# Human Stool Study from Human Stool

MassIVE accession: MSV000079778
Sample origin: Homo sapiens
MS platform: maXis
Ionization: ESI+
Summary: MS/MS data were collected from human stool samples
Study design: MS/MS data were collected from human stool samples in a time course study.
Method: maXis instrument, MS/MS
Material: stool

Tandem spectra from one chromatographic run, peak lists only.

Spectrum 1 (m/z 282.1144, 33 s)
| m/z | intensidade |
| ----- | ----- |
| 110.0720 | 364 |
| 119.0486 | 102 |
| 120.0820 | 66 |
| 122.0713 | 58 |
| 123.0799 | 1000 |
| 124.0873 | 281 |
| 136.0757 | 358 |
| 137.0813 | 192 |
| 144.0486 | 100 |
| 145.0773 | 51 |
| 165.0774 | 87 |
| 204.1119 | 87 |
| 221.1386 | 106 |
| 253.1091 | 97 |

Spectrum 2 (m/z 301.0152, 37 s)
| m/z | intensidade |
| ----- | ----- |
| 107.0607 | 181 |
| 108.0688 | 343 |
| 158.0715 | 42 |
| 159.0784 | 64 |
| 169.0629 | 121 |
| 170.0702 | 44 |
| 185.0819 | 555 |
| 186.0901 | 1000 |
| 187.0921 | 94 |
| 204.0334 | 194 |
| 219.0426 | 86 |
| 221.0570 | 666 |
| 222.0615 | 66 |
| 223.0538 | 174 |

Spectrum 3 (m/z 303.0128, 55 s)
| m/z | intensidade |
| ----- | ----- |
| 107.0617 | 129 |
| 108.0692 | 312 |
| 114.0901 | 77 |
| 159.1127 | 256 |
| 169.0624 | 110 |
| 170.0689 | 73 |
| 185.0817 | 602 |
| 186.0895 | 1000 |
| 187.0925 | 136 |
| 204.0319 | 111 |
| 219.0461 | 98 |
| 221.0576 | 448 |
| 222.0604 | 157 |
| 223.0552 | 293 |

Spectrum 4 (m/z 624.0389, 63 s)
| m/z | intensidade |
| ----- | ----- |
| 477.9890 | 61 |
| 540.0061 | 151 |
| 558.0128 | 50 |
| 622.0297 | 1000 |

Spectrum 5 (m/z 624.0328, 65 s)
| m/z | intensidade |
| ----- | ----- |
| 455.9897 | 42 |
| 477.9868 | 65 |
| 540.0059 | 141 |
| 558.0175 | 49 |
| 622.0287 | 1000 |

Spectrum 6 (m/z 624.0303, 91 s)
| m/z | intensidade |
| ----- | ----- |
| 455.9899 | 41 |
| 477.9904 | 65 |
| 540.0059 | 124 |
| 558.0143 | 86 |
| 622.0290 | 1000 |

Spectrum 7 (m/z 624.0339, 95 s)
| m/z | intensidade |
| ----- | ----- |
| 393.9684 | 65 |
| 455.9850 | 57 |
| 477.9908 | 67 |
| 540.0043 | 166 |
| 558.0176 | 55 |
| 622.0291 | 1000 |

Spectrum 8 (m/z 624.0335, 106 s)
| m/z | intensidade |
| ----- | ----- |
| 455.9921 | 48 |
| 475.9897 | 66 |
| 477.9874 | 77 |
| 540.0048 | 149 |
| 558.0147 | 59 |
| 622.0298 | 1000 |

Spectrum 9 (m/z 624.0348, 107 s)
| m/z | intensidade |
| ----- | ----- |
| 477.9882 | 61 |
| 540.0043 | 159 |
| 558.0153 | 95 |
| 622.0290 | 1000 |
| 624.0342 | 41 |

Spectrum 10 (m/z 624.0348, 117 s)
| m/z | intensidade |
| ----- | ----- |
| 393.9689 | 53 |
| 413.9727 | 49 |
| 415.9748 | 44 |
| 455.9907 | 51 |
| 475.9923 | 52 |
| 477.9898 | 78 |
| 540.0048 | 188 |
| 558.0151 | 48 |
| 622.0294 | 1000 |
| 624.0363 | 57 |

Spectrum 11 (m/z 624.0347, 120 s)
| m/z | intensidade |
| ----- | ----- |
| 475.9925 | 46 |
| 477.9891 | 76 |
| 540.0031 | 151 |
| 622.0286 | 1000 |
| 624.0320 | 62 |

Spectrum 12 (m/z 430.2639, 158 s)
| m/z | intensidade |
| ----- | ----- |
| 120.0784 | 203 |
| 129.1061 | 240 |
| 143.1188 | 941 |
| 165.0906 | 180 |
| 171.1109 | 1000 |
| 171.1532 | 353 |
| 172.1121 | 252 |
| 185.0623 | 190 |
| 206.0281 | 198 |
| 215.1351 | 323 |
| 224.1121 | 190 |
| 228.1353 | 336 |
| 313.2023 | 383 |
| 349.1620 | 195 |

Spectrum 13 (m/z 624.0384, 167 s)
| m/z | intensidade |
| ----- | ----- |
| 477.9882 | 40 |
| 540.0038 | 144 |
| 622.0280 | 1000 |

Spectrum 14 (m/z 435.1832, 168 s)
| m/z | intensidade |
| ----- | ----- |
| 120.0786 | 229 |
| 129.1006 | 180 |
| 136.0734 | 202 |
| 143.1227 | 114 |
| 157.0965 | 114 |
| 215.1436 | 117 |
| 221.1320 | 204 |
| 279.2330 | 124 |
| 287.1148 | 180 |
| 311.1393 | 114 |
| 336.8561 | 116 |
| 361.1436 | 414 |
| 417.2448 | 157 |
| 435.1851 | 1000 |

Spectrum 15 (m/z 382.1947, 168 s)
| m/z | intensidade |
| ----- | ----- |
| 128.1065 | 208 |
| 129.1051 | 152 |
| 136.0748 | 1000 |
| 137.0769 | 177 |
| 139.0487 | 170 |
| 159.1210 | 128 |
| 173.1274 | 609 |
| 174.1286 | 183 |
| 215.0701 | 128 |
| 287.0764 | 140 |
| 295.1985 | 131 |
| 313.2048 | 177 |
| 324.1045 | 161 |
| 380.1965 | 128 |

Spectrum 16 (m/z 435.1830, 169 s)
| m/z | intensidade |
| ----- | ----- |
| 120.0797 | 231 |
| 124.1154 | 168 |
| 136.0772 | 177 |
| 150.0537 | 203 |
| 187.1517 | 274 |
| 201.1248 | 172 |
| 212.1069 | 194 |
| 217.1154 | 179 |
| 231.0928 | 155 |
| 287.1062 | 188 |
| 320.6959 | 166 |
| 361.1469 | 306 |
| 362.1647 | 159 |
| 435.1825 | 1000 |

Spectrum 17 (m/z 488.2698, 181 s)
| m/z | intensidade |
| ----- | ----- |
| 143.1182 | 1000 |
| 144.1185 | 148 |
| 171.1118 | 496 |
| 171.1396 | 180 |
| 172.1202 | 160 |
| 189.1236 | 222 |
| 197.1223 | 204 |
| 201.1240 | 254 |
| 215.1379 | 222 |
| 240.1276 | 156 |
| 254.1470 | 148 |
| 259.0861 | 150 |
| 314.1362 | 148 |
| 318.1622 | 236 |

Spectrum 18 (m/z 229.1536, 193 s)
| m/z | intensidade |
| ----- | ----- |
| 130.0598 | 89 |
| 131.0887 | 81 |
| 153.0395 | 82 |
| 154.0656 | 375 |
| 155.0626 | 109 |
| 156.0641 | 100 |
| 162.0225 | 82 |
| 167.0721 | 79 |
| 170.9132 | 93 |
| 173.0560 | 98 |
| 181.0755 | 1000 |
| 182.0790 | 237 |
| 199.0853 | 513 |
| 200.0880 | 87 |

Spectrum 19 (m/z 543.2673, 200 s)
| m/z | intensidade |
| ----- | ----- |
| 110.0724 | 363 |
| 138.0652 | 58 |
| 195.0879 | 146 |
| 237.1323 | 110 |
| 279.1341 | 1000 |
| 280.1371 | 170 |
| 324.1281 | 92 |
| 336.2013 | 214 |
| 439.1578 | 165 |
| 440.1617 | 64 |
| 482.1962 | 63 |
| 510.1956 | 167 |
| 522.2673 | 61 |
| 538.2250 | 58 |

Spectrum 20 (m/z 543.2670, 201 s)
| m/z | intensidade |
| ----- | ----- |
| 110.0717 | 314 |
| 195.0873 | 125 |
| 237.1344 | 68 |
| 279.1337 | 1000 |
| 280.1351 | 155 |
| 318.1927 | 49 |
| 324.1292 | 94 |
| 336.1999 | 196 |
| 337.2047 | 48 |
| 393.2218 | 45 |
| 439.1561 | 176 |
| 440.1608 | 46 |
| 482.1965 | 58 |
| 510.1924 | 127 |

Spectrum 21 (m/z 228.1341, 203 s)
| m/z | intensidade |
| ----- | ----- |
| 145.0638 | 49 |
| 154.0655 | 454 |
| 155.0667 | 81 |
| 180.0667 | 60 |
| 181.0755 | 1000 |
| 182.0808 | 250 |
| 183.0860 | 45 |
| 199.0866 | 504 |
| 200.0895 | 64 |

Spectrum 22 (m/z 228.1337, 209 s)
| m/z | intensidade |
| ----- | ----- |
| 100.9895 | 102 |
| 109.0639 | 112 |
| 112.0410 | 124 |
| 130.0656 | 109 |
| 148.1054 | 99 |
| 154.0656 | 488 |
| 155.0661 | 186 |
| 179.0663 | 109 |
| 181.0760 | 1000 |
| 182.0807 | 204 |
| 188.0747 | 115 |
| 192.0399 | 102 |
| 199.0871 | 847 |
| 201.0987 | 103 |

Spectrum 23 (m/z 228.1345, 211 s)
| m/z | intensidade |
| ----- | ----- |
| 110.0741 | 107 |
| 117.0648 | 100 |
| 132.0899 | 103 |
| 140.0030 | 100 |
| 149.0976 | 132 |
| 153.0652 | 107 |
| 154.0657 | 436 |
| 155.0670 | 167 |
| 169.0853 | 195 |
| 180.9363 | 112 |
| 181.0746 | 1000 |
| 199.0856 | 341 |
| 200.0863 | 106 |
| 212.0463 | 119 |

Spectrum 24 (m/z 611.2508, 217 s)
| m/z | intensidade |
| ----- | ----- |
| 181.0974 | 97 |
| 187.1029 | 98 |
| 213.0741 | 102 |
| 230.0987 | 92 |
| 245.0781 | 97 |
| 285.0192 | 90 |
| 306.9993 | 106 |
| 327.2242 | 157 |
| 417.1758 | 190 |
| 537.2170 | 103 |
| 551.2308 | 108 |
| 593.2390 | 174 |
| 594.2468 | 88 |
| 611.2508 | 1000 |

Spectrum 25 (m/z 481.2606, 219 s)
| m/z | intensidade |
| ----- | ----- |
| 110.0717 | 131 |
| 123.0856 | 130 |
| 129.1007 | 153 |
| 130.0726 | 129 |
| 130.1008 | 118 |
| 136.0757 | 220 |
| 156.0792 | 134 |
| 166.0500 | 95 |
| 166.0858 | 113 |
| 215.1358 | 114 |
| 230.0755 | 126 |
| 307.0047 | 95 |
| 320.1702 | 135 |
| 481.2628 | 1000 |

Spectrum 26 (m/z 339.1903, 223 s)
| m/z | intensidade |
| ----- | ----- |
| 120.0813 | 143 |
| 135.0963 | 125 |
| 136.0772 | 268 |
| 137.0836 | 123 |
| 140.0794 | 123 |
| 151.0759 | 135 |
| 181.0977 | 342 |
| 196.0950 | 1000 |
| 197.0810 | 521 |
| 209.1241 | 121 |
| 229.1529 | 216 |
| 239.1210 | 121 |
| 261.1522 | 141 |
| 321.1834 | 125 |

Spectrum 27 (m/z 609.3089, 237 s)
| m/z | intensidade |
| ----- | ----- |
| 141.0622 | 103 |
| 156.0170 | 97 |
| 177.1091 | 90 |
| 198.0766 | 104 |
| 205.0964 | 105 |
| 223.1588 | 96 |
| 262.1203 | 97 |
| 281.1494 | 100 |
| 285.0121 | 89 |
| 328.1859 | 99 |
| 422.1516 | 90 |
| 483.1857 | 95 |
| 511.0779 | 117 |
| 609.3040 | 1000 |

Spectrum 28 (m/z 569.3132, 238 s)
| m/z | intensidade |
| ----- | ----- |
| 120.0796 | 80 |
| 129.1002 | 77 |
| 136.0762 | 71 |
| 155.1096 | 66 |
| 172.0711 | 58 |
| 173.1271 | 79 |
| 185.1673 | 78 |
| 211.1354 | 70 |
| 229.1512 | 60 |
| 235.1059 | 60 |
| 245.1134 | 129 |
| 357.1864 | 58 |
| 459.1889 | 67 |
| 569.3137 | 1000 |

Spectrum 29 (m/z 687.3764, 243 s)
| m/z | intensidade |
| ----- | ----- |
| 147.0756 | 53 |
| 215.1368 | 66 |
| 216.1385 | 68 |
| 229.1259 | 67 |
| 254.1507 | 56 |
| 283.1664 | 69 |
| 297.1562 | 67 |
| 343.1637 | 64 |
| 408.2477 | 54 |
| 426.2706 | 56 |
| 459.2532 | 61 |
| 477.2665 | 73 |
| 685.3103 | 73 |
| 687.3745 | 1000 |

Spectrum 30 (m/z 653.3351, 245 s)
| m/z | intensidade |
| ----- | ----- |
| 155.0801 | 50 |
| 187.1080 | 64 |
| 201.1233 | 91 |
| 205.0938 | 63 |
| 211.1038 | 63 |
| 229.1543 | 52 |
| 284.1506 | 57 |
| 321.1257 | 65 |
| 355.1310 | 103 |
| 384.1140 | 56 |
| 397.0280 | 49 |
| 482.1033 | 51 |
| 515.2978 | 55 |
| 653.3391 | 1000 |

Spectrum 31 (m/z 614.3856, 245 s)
| m/z | intensidade |
| ----- | ----- |
| 101.0717 | 553 |
| 167.0839 | 467 |
| 172.1087 | 447 |
| 173.1324 | 463 |
| 200.1019 | 467 |
| 201.1243 | 783 |
| 203.1429 | 427 |
| 229.1548 | 707 |
| 285.1286 | 427 |
| 313.1870 | 431 |
| 314.2030 | 423 |
| 341.1818 | 435 |
| 384.2203 | 727 |
| 387.2221 | 1000 |

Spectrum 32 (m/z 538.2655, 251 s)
| m/z | intensidade |
| ----- | ----- |
| 119.0520 | 90 |
| 136.0761 | 1000 |
| 137.0789 | 175 |
| 143.1177 | 246 |
| 159.0945 | 69 |
| 171.1122 | 288 |
| 188.0711 | 417 |
| 189.0735 | 76 |
| 205.0975 | 308 |
| 207.1116 | 79 |
| 235.1091 | 69 |
| 368.1626 | 323 |
| 369.1644 | 74 |
| 536.2530 | 76 |

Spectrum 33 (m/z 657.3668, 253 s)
| m/z | intensidade |
| ----- | ----- |
| 120.0809 | 40 |
| 164.0685 | 42 |
| 167.0994 | 44 |
| 171.1137 | 52 |
| 182.0799 | 49 |
| 287.1002 | 43 |
| 379.1417 | 35 |
| 434.0791 | 36 |
| 479.6841 | 36 |
| 484.7256 | 35 |
| 485.7589 | 36 |
| 496.2682 | 37 |
| 523.4246 | 36 |
| 657.3667 | 1000 |

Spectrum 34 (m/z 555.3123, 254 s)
| m/z | intensidade |
| ----- | ----- |
| 120.0801 | 342 |
| 136.0772 | 169 |
| 166.0883 | 166 |
| 171.1160 | 219 |
| 183.1483 | 159 |
| 199.1810 | 174 |
| 217.1152 | 452 |
| 227.1017 | 306 |
| 227.1727 | 275 |
| 228.1397 | 165 |
| 229.1541 | 1000 |
| 247.1422 | 198 |
| 312.2010 | 188 |
| 364.1919 | 174 |

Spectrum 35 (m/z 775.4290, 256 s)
| m/z | intensidade |
| ----- | ----- |
| 120.0820 | 45 |
| 164.0719 | 34 |
| 177.1113 | 55 |
| 182.0813 | 35 |
| 188.0952 | 38 |
| 305.1133 | 45 |
| 416.1448 | 45 |
| 470.6794 | 36 |
| 483.1986 | 35 |
| 534.7857 | 37 |
| 559.6893 | 39 |
| 597.1210 | 38 |
| 773.3769 | 40 |
| 775.4263 | 1000 |

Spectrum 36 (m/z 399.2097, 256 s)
| m/z | intensidade |
| ----- | ----- |
| 110.0698 | 651 |
| 115.9593 | 511 |
| 120.0803 | 1000 |
| 129.1044 | 630 |
| 207.1124 | 996 |
| 207.1532 | 447 |
| 216.0067 | 451 |
| 223.1560 | 489 |
| 227.1663 | 519 |
| 241.1263 | 468 |
| 276.0432 | 511 |
| 357.1869 | 583 |
| 397.2431 | 443 |
| 399.2086 | 724 |

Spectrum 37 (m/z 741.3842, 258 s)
| m/z | intensidade |
| ----- | ----- |
| 182.0778 | 33 |
| 183.0952 | 40 |
| 196.0951 | 67 |
| 197.0942 | 33 |
| 204.1041 | 34 |
| 315.1385 | 45 |
| 326.1766 | 39 |
| 341.7660 | 34 |
| 534.2482 | 54 |
| 580.1938 | 34 |
| 654.9220 | 35 |
| 678.3290 | 35 |
| 739.3203 | 48 |
| 741.3882 | 1000 |

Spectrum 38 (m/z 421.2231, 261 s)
| m/z | intensidade |
| ----- | ----- |
| 120.0807 | 252 |
| 159.0960 | 226 |
| 166.1244 | 284 |
| 251.0820 | 217 |
| 263.0726 | 236 |
| 325.0573 | 254 |
| 339.2025 | 217 |
| 353.1764 | 319 |
| 357.2129 | 293 |
| 406.2130 | 224 |
| 418.7232 | 370 |
| 419.1588 | 497 |
| 419.2201 | 326 |
| 421.2238 | 1000 |

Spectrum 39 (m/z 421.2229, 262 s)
| m/z | intensidade |
| ----- | ----- |
| 110.0749 | 357 |
| 119.0506 | 391 |
| 129.1012 | 602 |
| 144.0823 | 346 |
| 220.1269 | 320 |
| 233.0703 | 323 |
| 283.1162 | 361 |
| 351.1826 | 338 |
| 396.7011 | 462 |
| 418.2081 | 372 |
| 418.7169 | 459 |
| 419.1563 | 391 |
| 419.2211 | 406 |
| 421.2208 | 1000 |

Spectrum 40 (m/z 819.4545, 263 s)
| m/z | intensidade |
| ----- | ----- |
| 127.0805 | 84 |
| 159.0860 | 113 |
| 163.0389 | 82 |
| 228.1355 | 119 |
| 234.1284 | 82 |
| 279.1335 | 112 |
| 331.0806 | 90 |
| 472.6961 | 107 |
| 574.0678 | 87 |
| 576.6759 | 86 |
| 584.2977 | 83 |
| 816.3550 | 146 |
| 817.3621 | 206 |
| 819.4567 | 1000 |

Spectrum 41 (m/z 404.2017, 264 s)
| m/z | intensidade |
| ----- | ----- |
| 103.0553 | 249 |
| 120.0803 | 358 |
| 136.0743 | 175 |
| 178.1369 | 179 |
| 205.0517 | 218 |
| 228.0996 | 222 |
| 246.1221 | 187 |
| 305.1577 | 247 |
| 332.1806 | 179 |
| 348.1148 | 198 |
| 363.1201 | 204 |
| 391.1966 | 193 |
| 402.1663 | 251 |
| 404.2000 | 1000 |

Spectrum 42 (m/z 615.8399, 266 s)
| m/z | intensidade |
| ----- | ----- |
| 131.0822 | 284 |
| 159.0775 | 335 |
| 185.0903 | 180 |
| 201.1223 | 206 |
| 226.1531 | 335 |
| 229.1553 | 1000 |
| 230.1587 | 210 |
| 246.1050 | 221 |
| 263.1393 | 188 |
| 268.1299 | 216 |
| 272.1278 | 165 |
| 274.1071 | 174 |
| 463.2924 | 201 |
| 493.7874 | 296 |

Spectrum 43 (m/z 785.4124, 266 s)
| m/z | intensidade |
| ----- | ----- |
| 156.0790 | 132 |
| 272.1829 | 143 |
| 308.9376 | 143 |
| 373.2029 | 138 |
| 421.1392 | 138 |
| 479.0653 | 136 |
| 519.4023 | 156 |
| 522.9964 | 154 |
| 538.7693 | 149 |
| 570.5908 | 163 |
| 603.4424 | 134 |
| 622.3138 | 147 |
| 783.4104 | 140 |
| 785.4138 | 1000 |

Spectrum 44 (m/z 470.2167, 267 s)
| m/z | intensidade |
| ----- | ----- |
| 120.0815 | 41 |
| 152.0456 | 50 |
| 167.0703 | 1000 |
| 168.0735 | 127 |
| 193.0851 | 77 |
| 209.0810 | 501 |
| 210.0847 | 97 |
| 262.1460 | 43 |
| 440.2328 | 56 |

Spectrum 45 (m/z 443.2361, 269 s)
| m/z | intensidade |
| ----- | ----- |
| 110.0726 | 545 |
| 120.0817 | 775 |
| 122.0688 | 292 |
| 136.0749 | 1000 |
| 166.0884 | 422 |
| 185.1000 | 302 |
| 210.1245 | 415 |
| 229.1116 | 393 |
| 229.1607 | 300 |
| 244.1509 | 315 |
| 253.1171 | 302 |
| 308.1730 | 481 |
| 440.7234 | 318 |
| 443.2346 | 786 |

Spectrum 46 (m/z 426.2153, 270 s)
| m/z | intensidade |
| ----- | ----- |
| 108.0501 | 172 |
| 120.0809 | 187 |
| 122.0689 | 226 |
| 145.1020 | 213 |
| 151.0982 | 136 |
| 162.1086 | 149 |
| 180.1003 | 137 |
| 208.1021 | 157 |
| 210.1132 | 144 |
| 235.1076 | 152 |
| 251.0860 | 155 |
| 364.2145 | 136 |
| 415.1770 | 138 |
| 426.2144 | 1000 |

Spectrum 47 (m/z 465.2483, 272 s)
| m/z | intensidade |
| ----- | ----- |
| 120.0798 | 178 |
| 130.0685 | 122 |
| 133.0861 | 84 |
| 136.0757 | 90 |
| 162.0985 | 80 |
| 167.0694 | 84 |
| 169.0811 | 88 |
| 173.1301 | 99 |
| 273.1345 | 113 |
| 437.2309 | 84 |
| 462.2424 | 375 |
| 462.7419 | 275 |
| 463.2420 | 90 |
| 465.2483 | 1000 |

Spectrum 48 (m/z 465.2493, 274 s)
| m/z | intensidade |
| ----- | ----- |
| 120.0830 | 351 |
| 129.1034 | 149 |
| 166.0627 | 175 |
| 173.1256 | 140 |
| 233.0670 | 177 |
| 235.1153 | 154 |
| 305.1552 | 187 |
| 424.1633 | 146 |
| 437.2451 | 166 |
| 447.3209 | 165 |
| 462.2409 | 298 |
| 462.7441 | 227 |
| 463.2437 | 222 |
| 465.2489 | 1000 |

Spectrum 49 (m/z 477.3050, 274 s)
| m/z | intensidade |
| ----- | ----- |
| 120.0826 | 348 |
| 136.0778 | 140 |
| 171.1506 | 186 |
| 185.1627 | 243 |
| 219.1494 | 128 |
| 220.0955 | 115 |
| 229.1531 | 1000 |
| 230.1603 | 304 |
| 231.1223 | 129 |
| 233.0626 | 112 |
| 264.1379 | 110 |
| 271.1043 | 108 |
| 456.2138 | 160 |
| 474.2830 | 127 |

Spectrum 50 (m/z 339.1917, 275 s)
| m/z | intensidade |
| ----- | ----- |
| 120.0867 | 51 |
| 122.0607 | 52 |
| 126.0953 | 47 |
| 136.0757 | 516 |
| 137.0771 | 44 |
| 161.0776 | 45 |
| 164.0708 | 1000 |
| 165.0756 | 156 |
| 182.0800 | 217 |

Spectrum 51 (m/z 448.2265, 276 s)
| m/z | intensidade |
| ----- | ----- |
| 120.0788 | 86 |
| 126.0540 | 87 |
| 129.1012 | 99 |
| 136.0794 | 75 |
| 141.0677 | 84 |
| 159.0907 | 175 |
| 173.1292 | 122 |
| 187.1070 | 86 |
| 205.0889 | 80 |
| 235.1084 | 80 |
| 294.1564 | 78 |
| 391.1912 | 86 |
| 445.2177 | 135 |
| 448.2262 | 1000 |

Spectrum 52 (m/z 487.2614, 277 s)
| m/z | intensidade |
| ----- | ----- |
| 120.0817 | 117 |
| 136.0778 | 115 |
| 159.0871 | 73 |
| 215.1394 | 88 |
| 228.0930 | 95 |
| 229.1554 | 89 |
| 243.1305 | 75 |
| 255.1116 | 77 |
| 349.1788 | 100 |
| 437.2327 | 84 |
| 484.2549 | 178 |
| 484.7507 | 362 |
| 485.2599 | 117 |
| 487.2627 | 1000 |

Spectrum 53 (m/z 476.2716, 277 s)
| m/z | intensidade |
| ----- | ----- |
| 120.0813 | 393 |
| 185.1639 | 165 |
| 217.1402 | 139 |
| 219.1476 | 265 |
| 229.1549 | 1000 |
| 230.1530 | 181 |
| 317.1565 | 140 |
| 349.1851 | 381 |
| 361.1853 | 139 |
| 405.2154 | 136 |
| 437.2357 | 338 |
| 449.2379 | 159 |
| 458.2868 | 193 |
| 459.2924 | 136 |

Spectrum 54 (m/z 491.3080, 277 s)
| m/z | intensidade |
| ----- | ----- |
| 120.0832 | 344 |
| 155.0798 | 767 |
| 203.1401 | 344 |
| 225.1695 | 555 |
| 229.1548 | 490 |
| 249.1582 | 369 |
| 253.1659 | 447 |
| 284.1226 | 1000 |
| 297.2108 | 335 |
| 355.2788 | 594 |
| 366.2462 | 566 |
| 397.2100 | 404 |
| 468.3661 | 575 |
| 488.2642 | 644 |

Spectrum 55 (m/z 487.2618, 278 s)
| m/z | intensidade |
| ----- | ----- |
| 120.0815 | 212 |
| 129.1034 | 131 |
| 136.0763 | 146 |
| 159.0888 | 115 |
| 160.0978 | 139 |
| 181.0592 | 118 |
| 229.1542 | 268 |
| 287.1515 | 139 |
| 393.2024 | 118 |
| 405.2112 | 150 |
| 468.3615 | 125 |
| 484.2523 | 266 |
| 484.7473 | 329 |
| 487.2599 | 1000 |

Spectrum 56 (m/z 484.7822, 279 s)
| m/z | intensidade |
| ----- | ----- |
| 120.0836 | 1000 |
| 129.1039 | 503 |
| 187.1140 | 522 |
| 197.1258 | 556 |
| 215.1428 | 556 |
| 216.1061 | 566 |
| 221.1259 | 561 |
| 251.0764 | 546 |
| 277.0966 | 639 |
| 349.1193 | 493 |
| 361.1794 | 503 |
| 437.3107 | 488 |
| 462.2448 | 903 |
| 483.2277 | 498 |

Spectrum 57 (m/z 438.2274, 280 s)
| m/z | intensidade |
| ----- | ----- |
| 110.0712 | 464 |
| 120.0834 | 334 |
| 122.0713 | 385 |
| 123.0794 | 540 |
| 124.0870 | 428 |
| 137.0834 | 205 |
| 167.0892 | 217 |
| 221.1381 | 224 |
| 253.1079 | 186 |
| 285.1608 | 205 |
| 343.1645 | 582 |
| 344.1720 | 1000 |
| 345.1730 | 198 |
| 397.2100 | 347 |

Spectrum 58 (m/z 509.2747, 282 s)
| m/z | intensidade |
| ----- | ----- |
| 120.0803 | 110 |
| 177.1047 | 78 |
| 189.0455 | 76 |
| 261.1294 | 108 |
| 349.1821 | 89 |
| 393.2085 | 189 |
| 396.2062 | 77 |
| 437.2426 | 109 |
| 481.2616 | 99 |
| 493.2678 | 85 |
| 506.2658 | 172 |
| 506.7689 | 117 |
| 507.2667 | 86 |
| 509.2756 | 1000 |

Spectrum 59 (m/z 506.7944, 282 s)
| m/z | intensidade |
| ----- | ----- |
| 133.0855 | 1000 |
| 136.0731 | 829 |
| 159.0891 | 487 |
| 189.0982 | 873 |
| 200.1039 | 557 |
| 263.1399 | 807 |
| 305.1638 | 746 |
| 349.1716 | 763 |
| 393.2091 | 579 |
| 449.2399 | 557 |
| 475.2650 | 544 |
| 481.2598 | 579 |
| 484.2518 | 750 |
| 505.2765 | 579 |

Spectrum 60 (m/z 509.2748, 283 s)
| m/z | intensidade |
| ----- | ----- |
| 129.1037 | 158 |
| 155.0736 | 146 |
| 155.1171 | 146 |
| 177.1100 | 170 |
| 206.0798 | 143 |
| 229.1513 | 196 |
| 245.1254 | 274 |
| 265.1620 | 149 |
| 393.1987 | 164 |
| 399.1616 | 151 |
| 506.2714 | 164 |
| 506.7596 | 147 |
| 507.2727 | 219 |
| 509.2756 | 1000 |
